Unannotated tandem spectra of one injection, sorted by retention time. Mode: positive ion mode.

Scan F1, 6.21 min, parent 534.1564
```text
276.093 | 0.05
277.099 | 0.05
278.106 | 0.04
312.068 | 0.03
313.061 | 0.02
314.070 | 0.03
327.081 | 0.04
328.079 | 0.04
329.079 | 0.06
347.034 | 0.04
348.028 | 0.19
349.031 | 0.14
350.031 | 0.14
351.032 | 0.04
352.040 | 0.04
386.016 | 0.05
387.011 | 0.08
457.087 | 0.08
458.085 | 0.16
459.084 | 0.03
512.156 | 0.03
513.152 | 0.48
514.146 | 0.70
515.149 | 0.25
516.151 | 0.12
531.163 | 0.49
532.159 | 1.00
534.161 | 0.10
```

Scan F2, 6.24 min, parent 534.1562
```text
142.157 | 0.03
276.094 | 0.05
277.097 | 0.05
278.108 | 0.03
313.068 | 0.02
315.074 | 0.02
327.080 | 0.03
328.084 | 0.04
329.078 | 0.04
347.031 | 0.05
348.028 | 0.18
349.034 | 0.15
350.029 | 0.12
351.033 | 0.04
352.040 | 0.03
386.017 | 0.04
387.010 | 0.07
456.085 | 0.03
457.086 | 0.06
458.085 | 0.10
459.091 | 0.03
513.152 | 0.40
514.149 | 0.54
515.150 | 0.19
516.146 | 0.07
531.163 | 0.47
532.158 | 1.00
534.159 | 0.15
```

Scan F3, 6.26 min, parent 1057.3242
```text
104.107 | 0.07
346.030 | 0.09
348.038 | 0.08
383.146 | 0.10
413.033 | 0.06
420.260 | 0.06
454.085 | 0.12
468.126 | 0.10
510.153 | 0.42
511.155 | 0.12
512.147 | 0.39
513.143 | 0.11
514.132 | 0.08
515.157 | 0.07
515.833 | 0.06
528.166 | 1.00
529.155 | 0.48
530.160 | 0.68
531.164 | 0.39
532.154 | 0.26
534.144 | 0.08
623.276 | 0.07
626.323 | 0.06
896.118 | 0.07
906.636 | 0.08
936.952 | 0.10
952.804 | 0.08
980.186 | 0.09
```

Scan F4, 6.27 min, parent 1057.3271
```text
104.106 | 0.12
283.012 | 0.07
345.153 | 0.07
346.030 | 0.16
383.014 | 0.06
385.017 | 0.11
420.103 | 0.07
454.093 | 0.16
456.079 | 0.08
477.213 | 0.09
496.337 | 0.09
510.152 | 0.57
511.146 | 0.14
512.153 | 0.54
512.307 | 0.06
513.117 | 0.09
514.028 | 0.07
514.139 | 0.15
528.161 | 1.00
529.167 | 0.37
529.952 | 0.07
530.079 | 0.07
530.159 | 0.80
531.157 | 0.35
532.161 | 0.26
534.180 | 0.08
686.869 | 0.09
746.049 | 0.07
```

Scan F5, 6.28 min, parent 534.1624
```text
130.159 | 0.03
276.093 | 0.08
277.098 | 0.05
279.114 | 0.03
315.072 | 0.04
327.080 | 0.04
328.082 | 0.04
329.077 | 0.06
347.034 | 0.05
348.030 | 0.20
349.034 | 0.16
350.032 | 0.15
351.036 | 0.05
352.044 | 0.05
386.017 | 0.06
387.011 | 0.08
457.090 | 0.09
458.084 | 0.13
459.086 | 0.03
472.098 | 0.03
513.155 | 0.42
514.148 | 0.73
515.150 | 0.24
516.148 | 0.09
517.151 | 0.04
531.164 | 0.49
532.159 | 1.00
534.158 | 0.15
```

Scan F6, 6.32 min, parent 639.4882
```text
321.208 | 0.19
322.216 | 0.07
339.221 | 1.00
340.224 | 0.20
341.227 | 0.02
343.215 | 0.02
357.232 | 0.88
358.232 | 0.14
359.234 | 0.02
375.242 | 0.36
376.243 | 0.07
377.238 | 0.03
639.490 | 0.95
```

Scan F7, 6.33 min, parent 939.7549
```text
321.210 | 0.07
339.221 | 0.38
340.225 | 0.08
345.237 | 0.09
357.232 | 0.43
358.236 | 0.08
375.243 | 0.22
376.246 | 0.04
639.488 | 1.00
640.492 | 0.42
641.495 | 0.08
```

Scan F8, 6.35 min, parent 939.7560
```text
321.211 | 0.04
322.215 | 0.02
323.259 | 0.04
339.221 | 0.31
340.225 | 0.10
345.236 | 0.05
357.232 | 0.42
358.237 | 0.09
359.241 | 0.02
375.241 | 0.15
639.378 | 0.03
639.487 | 1.00
640.492 | 0.42
641.486 | 0.08
642.493 | 0.02
643.485 | 0.02
645.506 | 0.03
```

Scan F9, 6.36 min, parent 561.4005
```text
135.118 | 0.06
158.044 | 0.08
165.070 | 0.06
183.039 | 0.07
210.964 | 0.05
246.226 | 0.08
246.888 | 0.06
253.136 | 0.05
261.015 | 0.05
262.249 | 0.04
321.054 | 0.05
342.240 | 0.06
357.239 | 0.05
357.726 | 0.05
387.149 | 0.05
395.052 | 0.07
409.674 | 0.08
440.123 | 0.05
465.175 | 0.06
502.342 | 0.11
506.135 | 0.05
518.121 | 0.06
518.165 | 0.05
530.079 | 0.07
538.169 | 0.07
543.176 | 0.06
559.324 | 0.10
561.400 | 1.00
```

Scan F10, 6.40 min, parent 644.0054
```text
118.087 | 0.42
154.886 | 0.08
162.032 | 0.07
197.046 | 0.08
204.074 | 0.09
221.146 | 0.08
223.144 | 0.14
228.028 | 0.09
243.015 | 0.07
248.869 | 0.08
295.066 | 0.08
328.142 | 0.10
333.197 | 0.07
341.298 | 0.09
358.292 | 0.07
460.860 | 0.08
493.738 | 0.07
495.103 | 0.07
531.107 | 0.08
578.190 | 0.07
593.477 | 0.10
593.833 | 0.09
611.258 | 0.09
617.010 | 0.08
625.281 | 0.13
629.315 | 0.07
641.309 | 0.07
644.009 | 1.00
```

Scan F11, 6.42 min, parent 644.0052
```text
81.069 | 0.07
118.086 | 0.11
173.001 | 0.06
188.092 | 0.07
202.004 | 0.06
232.095 | 0.11
316.930 | 0.09
317.067 | 0.10
318.942 | 0.08
341.300 | 0.06
353.127 | 0.06
379.046 | 0.06
423.225 | 0.06
459.252 | 0.07
467.827 | 0.06
477.140 | 0.05
485.014 | 0.07
504.164 | 0.05
541.280 | 0.05
557.126 | 0.05
569.302 | 0.06
595.317 | 0.06
600.838 | 0.05
617.497 | 0.06
626.365 | 0.08
630.275 | 0.05
640.979 | 0.09
644.013 | 1.00
```

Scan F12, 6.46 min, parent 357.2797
```text
81.069 | 0.12
97.017 | 0.07
130.015 | 0.06
141.095 | 0.07
147.115 | 0.10
169.104 | 0.07
195.955 | 0.08
197.125 | 0.06
211.140 | 0.07
215.178 | 0.12
221.172 | 0.07
231.211 | 0.09
243.200 | 0.07
243.225 | 0.06
247.221 | 0.07
248.173 | 0.06
261.865 | 0.06
275.044 | 0.06
284.972 | 0.07
302.208 | 0.09
310.317 | 0.08
314.073 | 0.06
329.106 | 0.08
334.122 | 0.06
339.210 | 0.06
339.273 | 0.06
355.300 | 0.11
357.281 | 1.00
```

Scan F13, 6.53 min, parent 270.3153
```text
117.018 | 0.05
159.123 | 0.09
163.116 | 0.10
181.080 | 0.06
234.996 | 0.05
235.998 | 0.12
246.949 | 0.07
259.131 | 0.14
263.037 | 0.09
270.318 | 1.00
```

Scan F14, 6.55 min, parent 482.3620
```text
104.108 | 1.00
105.111 | 0.07
106.008 | 0.07
109.103 | 0.10
170.990 | 0.07
175.153 | 0.06
177.116 | 0.11
181.022 | 0.09
184.046 | 0.07
184.070 | 0.47
249.000 | 0.08
260.979 | 0.06
274.970 | 0.10
283.191 | 0.09
287.146 | 0.06
299.269 | 0.09
299.311 | 0.06
309.306 | 0.15
313.274 | 0.06
341.306 | 0.20
355.216 | 0.08
387.284 | 0.09
405.492 | 0.07
419.233 | 0.06
423.361 | 0.09
479.869 | 0.07
480.338 | 0.30
482.355 | 0.65
```

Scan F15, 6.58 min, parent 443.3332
```text
100.076 | 0.05
130.046 | 0.04
140.066 | 0.07
147.001 | 0.05
165.123 | 0.05
175.145 | 0.04
177.167 | 0.07
192.178 | 0.05
200.201 | 0.05
203.179 | 0.07
205.012 | 0.05
215.181 | 0.10
233.187 | 0.04
249.147 | 0.05
275.237 | 0.06
287.140 | 0.05
335.983 | 0.06
364.254 | 0.05
376.334 | 0.05
382.338 | 0.07
395.969 | 0.07
420.096 | 0.06
424.372 | 0.07
426.321 | 0.04
428.144 | 0.09
441.185 | 0.04
441.330 | 0.04
443.334 | 1.00
```

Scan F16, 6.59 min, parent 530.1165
```text
276.095 | 0.12
277.098 | 0.05
278.109 | 0.06
311.060 | 0.03
312.069 | 0.04
313.074 | 0.04
327.082 | 0.14
328.082 | 0.04
329.078 | 0.05
340.089 | 0.03
346.032 | 0.32
347.036 | 0.11
348.033 | 0.24
349.035 | 0.09
350.040 | 0.08
383.016 | 0.10
385.013 | 0.06
454.089 | 0.12
455.092 | 0.05
456.088 | 0.10
458.086 | 0.03
510.152 | 0.69
511.156 | 0.26
512.150 | 0.73
513.154 | 0.23
514.148 | 0.25
515.148 | 0.07
528.163 | 1.00
```

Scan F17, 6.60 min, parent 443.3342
```text
78.037 | 0.06
89.058 | 0.05
105.034 | 0.05
153.129 | 0.05
155.037 | 0.04
163.150 | 0.05
164.920 | 0.04
175.132 | 0.05
195.825 | 0.06
204.942 | 0.04
240.154 | 0.04
258.174 | 0.06
264.075 | 0.06
268.952 | 0.04
276.064 | 0.04
283.204 | 0.06
288.914 | 0.05
303.131 | 0.05
304.671 | 0.05
328.823 | 0.06
384.245 | 0.05
409.279 | 0.04
409.367 | 0.04
416.149 | 0.04
419.263 | 0.04
424.338 | 0.04
427.277 | 0.05
443.339 | 1.00
```

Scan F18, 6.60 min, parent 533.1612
```text
276.094 | 0.09
277.098 | 0.04
278.108 | 0.06
291.105 | 0.04
312.069 | 0.06
313.075 | 0.04
327.079 | 0.06
329.080 | 0.08
346.030 | 0.12
347.034 | 0.07
348.030 | 0.41
349.033 | 0.13
350.036 | 0.15
351.044 | 0.04
385.013 | 0.12
387.007 | 0.05
456.085 | 0.18
457.088 | 0.08
458.085 | 0.09
512.150 | 0.92
513.155 | 0.51
514.148 | 0.50
515.150 | 0.15
516.144 | 0.05
530.161 | 1.00
531.163 | 0.63
531.387 | 0.07
533.162 | 0.20
```

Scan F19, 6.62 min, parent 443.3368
```text
99.117 | 0.05
109.103 | 0.05
120.081 | 0.07
128.948 | 0.05
133.102 | 0.08
187.106 | 0.05
216.977 | 0.05
236.915 | 0.05
258.125 | 0.04
267.069 | 0.04
289.134 | 0.06
295.228 | 0.05
303.265 | 0.05
306.154 | 0.04
306.243 | 0.06
311.249 | 0.05
315.151 | 0.04
328.039 | 0.07
331.023 | 0.04
333.321 | 0.05
373.961 | 0.04
376.156 | 0.04
402.946 | 0.04
413.488 | 0.04
421.124 | 0.04
437.891 | 0.04
441.329 | 0.10
443.336 | 1.00
```

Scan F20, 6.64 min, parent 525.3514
```text
130.159 | 0.03
276.093 | 0.14
277.099 | 0.03
311.061 | 0.04
312.066 | 0.04
313.078 | 0.07
327.079 | 0.12
340.092 | 0.07
341.097 | 0.03
341.299 | 0.04
346.031 | 0.39
347.036 | 0.06
348.043 | 0.16
349.048 | 0.03
374.051 | 0.03
376.065 | 0.05
383.016 | 0.11
384.020 | 0.04
385.016 | 0.04
453.082 | 0.03
454.090 | 0.16
455.098 | 0.05
456.091 | 0.05
468.112 | 0.04
510.152 | 1.00
511.156 | 0.21
512.150 | 0.28
525.351 | 0.05
```

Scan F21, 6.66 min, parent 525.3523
```text
184.072 | 0.03
276.095 | 0.16
277.101 | 0.04
278.114 | 0.03
291.106 | 0.04
310.053 | 0.06
312.069 | 0.06
327.084 | 0.09
328.090 | 0.03
340.065 | 0.03
341.307 | 0.03
346.033 | 0.48
347.033 | 0.13
348.043 | 0.19
374.052 | 0.03
381.002 | 0.04
383.015 | 0.16
383.137 | 0.03
385.011 | 0.04
454.088 | 0.18
455.093 | 0.05
456.088 | 0.06
468.106 | 0.04
470.109 | 0.03
510.156 | 1.00
511.152 | 0.13
512.149 | 0.22
525.357 | 0.08
```

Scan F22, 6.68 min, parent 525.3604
```text
104.111 | 0.09
173.027 | 0.08
184.071 | 0.17
272.070 | 0.06
276.093 | 0.10
278.071 | 0.05
278.109 | 0.09
291.122 | 0.06
327.082 | 0.25
327.205 | 0.06
340.083 | 0.10
341.268 | 0.11
341.304 | 0.20
346.033 | 0.43
347.035 | 0.07
348.045 | 0.27
355.314 | 0.06
376.071 | 0.06
383.017 | 0.12
402.100 | 0.05
454.090 | 0.16
456.092 | 0.05
482.958 | 0.06
504.366 | 0.05
508.301 | 0.06
510.152 | 1.00
511.154 | 0.31
512.150 | 0.21
```

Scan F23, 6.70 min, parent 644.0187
```text
130.051 | 0.49
141.018 | 0.49
148.081 | 0.79
175.001 | 0.72
178.047 | 0.59
219.989 | 0.51
223.021 | 0.62
238.959 | 0.44
247.212 | 1.00
272.157 | 0.51
273.059 | 0.51
280.064 | 0.54
313.950 | 0.56
317.941 | 0.49
366.667 | 0.77
418.097 | 0.69
465.247 | 0.69
490.145 | 0.77
550.339 | 0.49
588.784 | 0.64
595.173 | 0.54
601.010 | 0.51
611.629 | 0.46
612.496 | 0.69
622.026 | 0.85
627.410 | 0.46
639.109 | 0.59
640.425 | 0.54
```

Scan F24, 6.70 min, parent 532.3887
```text
195.002 | 0.10
249.233 | 0.08
276.093 | 0.11
291.103 | 0.11
314.079 | 0.10
315.193 | 0.08
327.086 | 0.09
328.080 | 0.09
346.032 | 0.08
348.027 | 0.30
349.031 | 0.12
350.037 | 0.21
352.037 | 0.08
353.101 | 0.10
385.013 | 0.08
385.137 | 0.10
423.105 | 0.08
433.146 | 0.08
441.250 | 0.10
456.090 | 0.29
471.107 | 0.09
511.155 | 0.27
512.151 | 0.85
513.158 | 0.35
514.156 | 0.20
529.167 | 0.25
530.162 | 1.00
532.391 | 0.97
```

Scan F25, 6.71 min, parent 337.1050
```text
103.072 | 0.08
129.101 | 0.06
142.073 | 0.06
169.008 | 0.07
169.061 | 0.10
196.177 | 0.08
255.850 | 0.11
266.866 | 0.06
273.074 | 0.05
296.084 | 0.09
296.142 | 0.05
310.091 | 0.06
316.903 | 0.11
335.208 | 0.12
337.109 | 1.00
```

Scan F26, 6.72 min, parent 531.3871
```text
86.098 | 0.05
173.128 | 0.04
213.081 | 0.04
231.066 | 0.05
276.088 | 0.05
279.107 | 0.06
311.064 | 0.05
335.039 | 0.05
337.275 | 0.06
346.032 | 0.30
347.030 | 0.06
348.029 | 0.10
350.042 | 0.05
383.009 | 0.05
385.013 | 0.11
454.084 | 0.06
456.091 | 0.10
484.698 | 0.04
510.154 | 0.32
511.158 | 0.10
512.148 | 0.16
513.159 | 0.13
514.153 | 0.18
515.146 | 0.04
528.105 | 0.05
528.159 | 0.31
529.164 | 0.08
531.387 | 1.00
```

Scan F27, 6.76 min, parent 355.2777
```text
79.042 | 0.03
81.071 | 0.06
95.084 | 0.07
117.078 | 0.07
129.077 | 0.04
133.103 | 0.04
137.128 | 0.04
147.084 | 0.08
147.118 | 0.04
149.136 | 0.06
166.050 | 0.03
193.040 | 0.04
207.099 | 0.04
222.100 | 0.05
242.259 | 0.04
245.229 | 0.11
245.940 | 0.04
246.229 | 0.03
252.284 | 0.04
263.229 | 0.03
264.240 | 0.04
288.116 | 0.06
305.853 | 0.05
331.305 | 0.17
337.195 | 0.04
337.277 | 0.06
338.286 | 0.05
355.281 | 1.00
```

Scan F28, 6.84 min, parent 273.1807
```text
84.092 | 0.01
85.102 | 0.02
90.061 | 0.02
96.088 | 0.01
97.067 | 0.02
125.133 | 0.02
143.119 | 0.01
147.010 | 0.01
150.132 | 0.01
169.979 | 0.02
212.206 | 0.01
213.226 | 0.01
217.042 | 0.01
229.214 | 0.01
230.220 | 0.11
231.228 | 0.01
232.228 | 0.01
248.227 | 0.02
249.235 | 0.02
250.234 | 0.01
258.038 | 0.01
271.326 | 0.02
273.180 | 1.00
```

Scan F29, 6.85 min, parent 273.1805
```text
86.104 | 0.08
89.058 | 0.07
96.087 | 0.06
160.145 | 0.07
230.209 | 0.05
230.252 | 0.07
231.221 | 0.06
247.226 | 0.07
248.226 | 0.08
255.252 | 0.06
271.123 | 0.05
271.326 | 0.14
273.180 | 1.00
```

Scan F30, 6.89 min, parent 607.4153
```text
125.131 | 0.06
130.125 | 0.11
137.096 | 0.07
152.112 | 0.06
165.091 | 1.00
166.095 | 0.05
270.193 | 0.05
293.217 | 0.07
301.108 | 0.06
304.187 | 0.05
324.172 | 0.07
331.055 | 0.05
342.228 | 0.05
345.211 | 0.06
355.303 | 0.07
366.141 | 0.05
398.252 | 0.06
431.201 | 0.07
431.266 | 0.05
431.312 | 0.05
431.392 | 0.44
432.392 | 0.24
466.361 | 0.05
558.352 | 0.05
575.216 | 0.05
597.348 | 0.05
604.412 | 0.06
605.277 | 0.06
```

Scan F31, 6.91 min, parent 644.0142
```text
126.049 | 0.06
145.065 | 0.07
184.064 | 0.05
185.130 | 0.05
255.109 | 0.04
269.118 | 0.06
390.133 | 0.05
414.395 | 0.09
433.003 | 0.05
453.315 | 0.05
471.373 | 0.11
505.780 | 0.06
511.319 | 0.06
520.247 | 0.07
521.160 | 0.06
525.341 | 0.05
526.255 | 0.05
532.648 | 0.13
599.201 | 0.05
622.376 | 0.06
628.394 | 0.08
631.308 | 0.04
639.448 | 0.05
641.408 | 0.06
641.561 | 0.07
642.306 | 0.05
642.401 | 0.06
644.013 | 1.00
```

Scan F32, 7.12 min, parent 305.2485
```text
74.936 | 0.07
79.053 | 0.06
81.069 | 0.10
93.069 | 0.05
105.043 | 0.06
107.084 | 0.17
117.067 | 0.08
119.089 | 0.07
121.102 | 0.20
131.091 | 0.06
133.098 | 0.06
137.128 | 0.07
161.094 | 0.06
163.115 | 0.05
165.089 | 0.06
167.110 | 0.10
173.136 | 0.06
173.198 | 0.07
179.107 | 0.09
193.132 | 0.07
207.139 | 0.16
209.159 | 0.07
221.152 | 0.17
235.168 | 0.16
245.226 | 0.12
269.225 | 0.10
287.243 | 0.26
305.250 | 1.00
```

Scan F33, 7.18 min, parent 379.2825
```text
83.083 | 0.04
97.061 | 0.03
125.092 | 0.04
171.031 | 0.04
172.151 | 0.08
189.001 | 0.05
194.994 | 0.03
203.002 | 0.03
221.112 | 0.04
268.165 | 0.04
277.892 | 0.05
297.144 | 0.04
319.159 | 0.03
340.225 | 0.11
341.178 | 0.06
349.031 | 0.05
361.367 | 0.05
377.196 | 0.03
377.323 | 0.09
379.283 | 1.00
```

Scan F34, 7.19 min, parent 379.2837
```text
80.948 | 0.06
91.057 | 0.04
109.102 | 0.03
121.071 | 0.05
145.046 | 0.05
151.097 | 0.05
155.015 | 0.04
173.093 | 0.05
173.126 | 0.03
236.231 | 0.04
257.227 | 0.07
269.255 | 0.04
323.084 | 0.04
334.156 | 0.04
335.141 | 0.04
337.207 | 0.09
343.212 | 0.04
355.205 | 0.04
356.950 | 0.07
362.243 | 0.05
369.103 | 0.04
376.285 | 0.05
377.281 | 0.05
377.333 | 0.13
379.279 | 1.00
```

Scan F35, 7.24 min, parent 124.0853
```text
83.058 | 0.05
90.946 | 0.05
124.087 | 1.00
```

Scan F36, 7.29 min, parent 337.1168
```text
91.944 | 0.82
109.103 | 0.69
176.988 | 0.54
199.156 | 0.97
201.961 | 0.59
211.069 | 1.00
223.116 | 0.67
263.165 | 0.77
300.967 | 0.56
335.181 | 0.51
335.289 | 0.51
335.331 | 0.69
```

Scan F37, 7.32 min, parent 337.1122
```text
87.041 | 0.61
128.952 | 0.71
219.027 | 0.71
223.142 | 0.94
233.829 | 0.61
273.139 | 0.52
285.096 | 0.87
310.152 | 0.84
334.720 | 1.00
335.318 | 0.87
```

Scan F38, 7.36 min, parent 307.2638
```text
81.070 | 0.23
95.086 | 0.27
97.065 | 0.05
97.103 | 0.05
109.100 | 0.20
111.113 | 0.05
114.103 | 0.05
121.105 | 0.05
123.116 | 0.07
135.119 | 0.09
137.132 | 0.09
149.133 | 0.08
151.147 | 0.14
165.134 | 0.08
165.166 | 0.08
173.126 | 0.05
177.112 | 0.05
179.139 | 0.06
179.181 | 0.06
189.164 | 0.08
193.158 | 0.07
195.135 | 0.06
205.159 | 0.06
209.154 | 0.15
223.179 | 0.08
237.202 | 0.05
289.250 | 0.08
307.266 | 1.00
```

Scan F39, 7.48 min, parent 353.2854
```text
75.026 | 0.09
109.060 | 0.08
115.965 | 0.09
117.906 | 0.07
131.089 | 0.14
139.146 | 0.07
142.939 | 0.07
154.995 | 0.06
160.123 | 0.05
199.004 | 0.08
218.053 | 0.05
226.957 | 0.06
245.154 | 0.08
249.178 | 0.04
253.163 | 0.05
267.084 | 0.06
277.092 | 0.07
293.264 | 0.05
327.247 | 0.06
331.217 | 0.05
331.303 | 0.24
338.347 | 0.13
349.188 | 0.07
351.136 | 0.07
351.229 | 0.41
351.287 | 1.00
353.287 | 0.27
```

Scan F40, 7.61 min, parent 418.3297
```text
86.095 | 0.06
120.082 | 0.05
132.100 | 0.08
136.124 | 0.08
137.062 | 0.07
155.005 | 0.13
166.094 | 0.07
174.994 | 0.06
176.998 | 0.06
179.038 | 0.05
214.071 | 0.05
281.039 | 0.05
295.231 | 0.07
331.257 | 0.05
356.159 | 0.05
375.269 | 0.07
378.986 | 0.07
398.368 | 0.07
401.300 | 0.06
402.201 | 0.07
416.141 | 0.06
416.369 | 0.09
418.335 | 1.00
```

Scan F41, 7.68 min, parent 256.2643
```text
81.068 | 1.00
84.081 | 0.53
85.100 | 0.60
102.090 | 0.49
207.976 | 0.44
210.081 | 0.51
249.984 | 0.37
```

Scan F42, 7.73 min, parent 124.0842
```text
96.081 | 0.05
124.087 | 1.00
```

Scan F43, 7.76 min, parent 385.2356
```text
80.947 | 0.06
90.951 | 0.07
90.977 | 0.06
100.077 | 0.07
118.087 | 0.06
119.084 | 0.08
176.963 | 0.08
184.889 | 0.11
238.976 | 0.07
239.233 | 0.10
245.049 | 0.08
252.966 | 0.08
255.898 | 0.06
285.133 | 0.05
287.113 | 0.06
293.284 | 0.05
298.800 | 0.09
300.805 | 0.08
315.159 | 0.06
338.340 | 0.10
383.277 | 0.20
383.310 | 0.09
385.234 | 1.00
```

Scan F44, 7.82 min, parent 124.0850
```text
102.960 | 0.02
112.037 | 0.02
115.961 | 0.05
116.972 | 0.07
124.087 | 1.00
```

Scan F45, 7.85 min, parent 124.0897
```text
83.058 | 0.02
84.049 | 0.05
84.063 | 0.03
124.086 | 1.00
```

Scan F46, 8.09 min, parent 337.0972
```text
123.117 | 0.80
135.000 | 0.70
143.040 | 0.57
157.017 | 0.63
179.948 | 0.83
200.951 | 0.53
218.863 | 0.57
225.084 | 0.63
277.207 | 0.63
298.321 | 1.00
331.223 | 0.80
331.891 | 0.63
335.222 | 0.60
```

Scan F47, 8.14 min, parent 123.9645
```text
83.060 | 0.51
92.951 | 0.65
100.036 | 0.69
107.060 | 0.51
116.971 | 1.00
```

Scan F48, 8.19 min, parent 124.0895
```text
83.061 | 0.07
115.961 | 0.05
124.087 | 1.00
```

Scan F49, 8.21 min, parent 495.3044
```text
138.096 | 0.10
155.021 | 0.06
181.164 | 0.06
184.893 | 0.07
187.028 | 0.05
190.998 | 0.06
195.092 | 0.07
222.152 | 0.08
227.138 | 0.05
276.196 | 0.05
294.028 | 0.04
313.259 | 0.05
340.325 | 0.07
362.930 | 0.07
365.671 | 0.08
386.980 | 0.06
395.036 | 0.04
423.314 | 0.04
448.816 | 0.06
452.417 | 0.04
467.119 | 0.07
487.973 | 0.06
495.300 | 1.00
```

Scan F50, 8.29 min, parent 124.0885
```text
82.053 | 0.02
83.058 | 0.04
115.957 | 0.02
116.970 | 0.04
124.087 | 1.00
```

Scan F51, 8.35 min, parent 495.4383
```text
90.977 | 0.14
109.105 | 0.07
115.965 | 0.09
134.987 | 0.12
158.960 | 0.22
179.094 | 0.07
183.102 | 0.12
183.178 | 0.10
190.888 | 0.12
226.948 | 0.08
234.866 | 0.09
263.896 | 0.10
264.268 | 0.10
265.266 | 0.11
284.817 | 0.08
310.836 | 0.08
321.152 | 0.10
325.163 | 0.09
360.365 | 0.08
362.928 | 0.13
384.743 | 0.08
390.120 | 0.13
407.177 | 0.08
475.333 | 0.07
492.817 | 0.13
493.231 | 0.20
493.410 | 0.07
495.441 | 1.00
```

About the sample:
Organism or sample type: Homo sapiens
MS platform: impact
Extract: ethanol-water (9:1)
Method: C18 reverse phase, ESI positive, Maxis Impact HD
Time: day 12
Clinical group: healthy
Material: feces
Dataset: Malawi Legume Study
Tags: Stool, metabolomics
Repository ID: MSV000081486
